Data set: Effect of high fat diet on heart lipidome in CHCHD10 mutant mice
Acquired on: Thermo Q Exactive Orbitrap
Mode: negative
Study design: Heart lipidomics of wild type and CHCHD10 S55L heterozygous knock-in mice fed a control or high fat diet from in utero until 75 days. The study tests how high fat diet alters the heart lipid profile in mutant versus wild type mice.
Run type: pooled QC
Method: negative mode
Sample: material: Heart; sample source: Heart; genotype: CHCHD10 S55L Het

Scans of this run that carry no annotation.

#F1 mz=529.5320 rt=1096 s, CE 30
50.057 2
52.957 2
223.208 35
240.234 18
241.218 13
244.266 27
266.249 100
270.281 7
282.244 11
291.102 4
403.494 3
481.513 13
497.505 7
499.520 16
529.533 73

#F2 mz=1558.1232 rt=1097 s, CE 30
51.885 4
59.013 5
59.263 4
63.750 4
70.744 4
78.959 6
87.411 4
91.036 5
91.806 21
91.811 6
196.039 8
200.007 5
203.719 5
221.578 6
259.244 12
285.261 6
303.233 100
304.236 22
329.248 89
330.252 35
436.283 12
489.982 7
502.619 5
585.117 7
748.529 51
749.536 40
854.716 7
969.115 6
1517.937 6

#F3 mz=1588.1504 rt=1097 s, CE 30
52.620 2
62.587 3
73.278 3
76.255 3
78.959 23
79.388 3
79.489 3
84.760 3
89.745 3
91.808 14
92.827 4
131.413 3
168.043 25
191.809 4
255.233 100
280.710 3
283.264 50
303.233 61
343.396 3
384.905 4
508.340 4
536.855 4
554.688 4
715.571 7
716.572 20
717.581 15
718.540 27
794.570 26
1118.789 4
1139.593 4
1505.520 4

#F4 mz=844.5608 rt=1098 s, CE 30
78.959 3
112.986 13
168.043 10
224.069 7
259.243 11
283.264 81
303.233 100
306.250 2
508.340 4
794.572 31

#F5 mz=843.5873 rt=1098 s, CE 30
75.928 6
78.959 7
103.017 5
107.008 5
112.986 100
216.825 6
259.243 5
269.248 21
270.249 7
283.264 60
303.234 69
305.247 42
306.252 26
440.332 7
649.963 6
783.571 11
794.562 11

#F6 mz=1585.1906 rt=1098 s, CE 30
67.071 2
78.959 52
79.508 3
79.513 5
79.624 3
91.807 17
94.783 2
128.872 2
168.043 80
229.897 2
253.761 2
283.264 10
284.269 3
303.233 12
304.236 4
316.870 2
329.250 3
392.426 2
475.967 2
575.205 3
715.577 100
716.460 3
716.580 68
717.568 2
794.567 4
795.573 3
1116.058 3

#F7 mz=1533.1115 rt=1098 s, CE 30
54.380 5
61.472 5
67.120 5
70.506 6
79.465 6
91.808 25
141.435 6
201.658 6
201.767 6
216.945 6
303.234 100
304.237 23
309.192 6
316.299 6
380.952 7
436.280 12
507.330 7
722.513 10
723.510 14
881.715 8
940.720 7

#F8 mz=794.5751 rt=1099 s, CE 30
78.959 5
168.043 7
224.070 4
255.233 46
259.244 3
281.249 100
283.264 29
303.233 38
744.555 24
794.571 6

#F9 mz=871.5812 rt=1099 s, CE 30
61.988 100
112.986 16
288.990 2

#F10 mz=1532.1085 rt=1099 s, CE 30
57.253 4
59.213 5
59.216 6
70.826 4
72.183 5
91.806 10
96.466 5
115.185 5
149.044 5
151.469 7
250.039 5
259.241 7
268.768 6
290.716 5
303.233 100
436.286 8
711.668 7
722.505 29
772.526 7
967.699 7
1113.096 6
1371.604 7

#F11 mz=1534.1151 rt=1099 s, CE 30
51.619 9
58.863 10
72.492 10
78.959 25
81.304 11
98.099 14
168.043 17
303.232 93
304.236 29
329.248 100
628.716 16
653.025 13
715.568 72
723.512 44
774.536 17
1327.769 16
1432.847 15

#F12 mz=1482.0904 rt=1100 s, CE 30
189.961 8
303.234 100
436.285 14
722.508 16
794.209 11

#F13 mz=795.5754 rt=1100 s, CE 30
50.895 3
59.013 3
61.988 12
78.959 6
168.043 12
201.794 3
224.070 10
255.233 45
256.237 23
281.219 5
281.249 100
282.252 67
283.265 56
284.267 33
303.233 57
304.236 37
311.078 3
744.554 4
745.555 30
795.568 11

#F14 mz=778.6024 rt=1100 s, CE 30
78.959 4
168.043 5
255.233 100
256.235 3
480.310 3
718.538 17

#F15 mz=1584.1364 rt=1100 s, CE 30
54.759 7
57.045 7
62.101 6
62.808 6
78.959 43
91.806 12
91.810 14
168.043 62
301.522 8
303.233 10
329.249 98
350.251 9
374.911 10
386.740 9
614.754 9
715.576 100
774.540 37
1155.705 13

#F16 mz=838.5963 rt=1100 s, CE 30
78.959 21
96.970 4
152.996 42
283.264 100
284.268 3
329.249 6
331.264 23
419.257 18
437.267 6
467.255 4
751.529 21
778.570 3

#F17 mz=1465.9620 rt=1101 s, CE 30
76.949 69
90.124 83
469.522 85
548.915 96
582.091 96
718.397 100
798.579 83
1200.159 92

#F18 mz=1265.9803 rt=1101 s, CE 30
113.936 60
339.780 100
688.177 95
831.935 94

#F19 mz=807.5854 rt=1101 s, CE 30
78.959 3
168.043 6
224.070 4
255.233 33
256.236 42
257.240 23
258.242 7
281.249 82
281.280 2
282.252 100
283.255 59
284.257 10
745.559 6
746.565 19
747.564 43

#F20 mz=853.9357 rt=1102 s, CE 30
59.013 4
78.959 4
168.043 9
224.070 6
259.243 11
283.264 83
303.233 100
508.340 6
794.571 14

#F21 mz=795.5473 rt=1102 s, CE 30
59.014 4
61.988 5
78.959 12
168.043 18
224.069 11
255.233 37
256.237 15
259.243 6
281.248 94
282.252 52
283.264 83
284.268 40
303.233 100
304.236 51
509.346 3
744.549 5
745.561 24

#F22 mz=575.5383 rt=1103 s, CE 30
54.913 2
77.909 3
223.207 16
240.234 12
241.217 7
244.266 27
266.249 56
270.282 16
282.243 12
373.796 3
481.512 5
497.507 5
499.521 13
529.459 4
529.534 100

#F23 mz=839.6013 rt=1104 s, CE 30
78.959 35
96.969 3
152.996 59
154.000 2
283.264 100
284.268 55
285.261 7
329.248 15
330.251 12
331.265 23
332.268 17
419.258 14
420.260 14
437.267 7
438.271 6
466.331 2
467.332 3
751.525 3
752.532 24
779.580 16

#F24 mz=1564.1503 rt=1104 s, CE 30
64.772 3
66.252 4
66.637 3
71.817 4
79.401 4
86.569 4
86.891 4
90.237 4
91.805 4
91.810 7
132.130 4
148.320 4
168.043 6
205.252 4
255.233 37
281.249 100
282.254 6
285.471 5
744.558 38
832.746 6

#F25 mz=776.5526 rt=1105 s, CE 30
78.959 86
168.043 91
169.047 7
329.250 3
330.253 3
715.577 31
716.579 100

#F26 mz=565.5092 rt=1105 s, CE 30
51.874 31
64.982 36
66.768 32
73.385 35
75.453 39
81.808 37
91.809 100
116.997 39
145.491 45
257.656 47
294.579 50

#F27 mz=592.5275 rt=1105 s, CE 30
61.988 100

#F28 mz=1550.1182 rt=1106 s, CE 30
58.855 5
75.656 5
78.506 5
78.959 7
91.808 48
100.185 6
122.601 6
140.012 13
148.164 7
196.038 8
279.231 10
283.266 100
284.270 10
327.233 74
328.236 12
407.587 7
463.352 6
539.247 7
762.983 7
790.537 42
791.536 34
1175.461 7

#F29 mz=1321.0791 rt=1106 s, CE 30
51.971 4
59.013 4
77.046 4
78.959 8
99.954 5
140.012 18
196.038 4
283.266 100
327.235 62
466.129 5
790.537 63
1030.683 6

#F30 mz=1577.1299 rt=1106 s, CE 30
73.351 7
91.805 35
91.811 27
108.616 8
111.721 8
139.981 8
140.012 9
197.427 8
231.200 9
255.234 35
283.238 10
283.266 100
284.270 13
327.231 67
328.237 14
331.265 53
332.268 13
508.160 11
790.533 33
791.535 32

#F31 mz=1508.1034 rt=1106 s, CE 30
50.439 3
53.277 3
91.805 9
91.811 7
117.586 4
242.415 4
254.535 4
255.457 4
279.204 6
279.233 100
329.243 5
341.786 4
375.192 4
418.268 5
698.507 16

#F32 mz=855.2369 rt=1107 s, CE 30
78.959 4
168.043 7
224.070 6
259.243 7
283.264 71
284.268 19
303.233 100
304.237 27
508.339 7
509.341 3
794.569 24
795.575 12

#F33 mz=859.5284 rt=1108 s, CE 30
59.013 9
78.959 7
140.011 10
196.037 8
228.830 6
283.243 16
283.267 100
284.269 87
285.272 9
303.234 9
304.236 10
305.241 11
306.242 10
327.232 38
328.237 33
378.026 5
481.315 7
536.548 6
791.539 57

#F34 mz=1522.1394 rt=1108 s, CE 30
55.178 15
91.805 35
91.810 35
166.017 18
283.264 89
284.268 25
327.233 100
364.905 18
379.662 25
606.613 20
791.534 33
897.116 22
934.732 25

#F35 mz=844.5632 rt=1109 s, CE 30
78.959 3
168.043 4
205.197 2
224.071 3
259.244 5
272.085 3
283.265 61
284.271 2
303.233 100
304.235 2
508.343 4
700.852 3
794.569 31

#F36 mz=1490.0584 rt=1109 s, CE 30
60.981 4
106.951 4
140.012 9
196.038 7
279.233 100
283.240 5
283.265 57
305.308 5
327.233 36
460.086 5
698.510 6
790.534 27
842.049 5
1241.689 6

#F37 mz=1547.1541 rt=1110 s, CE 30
59.014 7
73.111 6
76.143 7
83.469 7
111.903 7
113.576 7
117.693 8
225.791 8
247.691 8
283.237 12
283.267 100
327.234 61
334.267 7
480.311 9
630.027 8
647.896 8
790.541 60

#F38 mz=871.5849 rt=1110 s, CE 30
61.988 100
78.959 10
152.996 25
245.831 5
279.232 34
280.236 10
283.265 86
284.267 48
301.965 4
329.249 7
347.847 5
419.256 6
509.092 5
645.199 5
755.444 5
809.757 5
871.584 23

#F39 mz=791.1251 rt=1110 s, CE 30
59.013 7
78.959 9
140.012 16
196.038 13
229.197 7
283.243 16
283.267 100
284.270 16
327.233 56
328.236 16
480.309 6
543.890 2
664.689 2

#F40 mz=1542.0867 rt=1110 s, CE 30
56.436 8
62.857 8
71.452 10
76.227 10
78.959 12
83.634 9
91.806 17
91.810 16
98.292 10
102.146 9
124.352 14
140.012 14
283.238 12
283.266 100
301.100 11
327.232 71
329.248 68
532.585 14
790.535 55
1094.656 13
